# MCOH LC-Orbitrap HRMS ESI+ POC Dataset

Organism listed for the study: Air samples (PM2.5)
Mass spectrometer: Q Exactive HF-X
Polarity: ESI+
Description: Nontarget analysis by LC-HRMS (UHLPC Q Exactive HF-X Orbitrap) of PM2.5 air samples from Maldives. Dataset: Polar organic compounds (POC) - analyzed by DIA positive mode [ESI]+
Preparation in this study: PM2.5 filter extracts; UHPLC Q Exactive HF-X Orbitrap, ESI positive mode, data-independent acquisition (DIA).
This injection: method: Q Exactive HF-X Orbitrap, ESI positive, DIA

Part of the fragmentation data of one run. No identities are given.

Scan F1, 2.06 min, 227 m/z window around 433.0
strong (>30%): 59.0607 210.1491 98.9877 172.1156 55.0546 55.0182 91.0595 57.0702
medium (5-30%): 143.0164 79.0591

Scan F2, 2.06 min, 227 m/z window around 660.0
strong (>30%): 91.0627 59.0607 237.0794 91.0595 73.0469 100.1156 167.0555 371.1011 225.0431 164.9207

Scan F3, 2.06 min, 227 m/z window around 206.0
strong (>30%): 59.0607 81.0522 55.0182 55.0546 112.0394 69.0336 70.0652 85.0352 95.0535 95.0648

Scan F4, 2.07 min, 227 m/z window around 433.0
strong (>30%): 59.0607 98.9877 210.1491 172.1156 55.0546 55.0182 143.0164 57.0702
medium (5-30%): 91.0595 74.0965

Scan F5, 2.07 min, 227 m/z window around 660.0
strong (>30%): 91.0627 59.0607 237.0794 100.1155 91.0595 371.1017 73.0469 225.0442 223.0638 355.0689

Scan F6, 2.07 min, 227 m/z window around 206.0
strong (>30%): 81.0521 55.0182 112.0394 59.0607 55.0546 56.0498 85.0352 95.0535 98.9788 100.1155

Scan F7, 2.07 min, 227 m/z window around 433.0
strong (>30%): 59.0607 172.1156 210.1491 98.9877 55.0546 57.0702 143.0164 55.0182
medium (5-30%): 91.0595 228.1597

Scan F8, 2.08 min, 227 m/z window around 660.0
strong (>30%): 91.0628 59.0607 237.0794 91.0596 371.1010 73.0469 100.1156 355.0701 225.0437 299.0596

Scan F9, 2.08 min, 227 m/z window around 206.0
strong (>30%): 112.0394 55.0182 81.0522 59.0607 55.0546 95.0536 100.1156 69.0337 85.0352 79.0591

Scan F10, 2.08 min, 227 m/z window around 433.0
strong (>30%): 59.0607 55.0546 98.9877 210.1491 172.1157 55.0182
medium (5-30%): 143.0164 57.0702 91.0595 112.0395

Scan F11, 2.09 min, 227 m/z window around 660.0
strong (>30%): 91.0626 237.0793 59.0607 371.1015 73.0469 91.0595 100.1155 167.0557 225.0438 355.0701

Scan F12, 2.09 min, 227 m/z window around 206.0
strong (>30%): 112.0394 81.0522 59.0607 55.0182 95.0535 55.0546 95.0648 70.0652 100.1156 85.0352
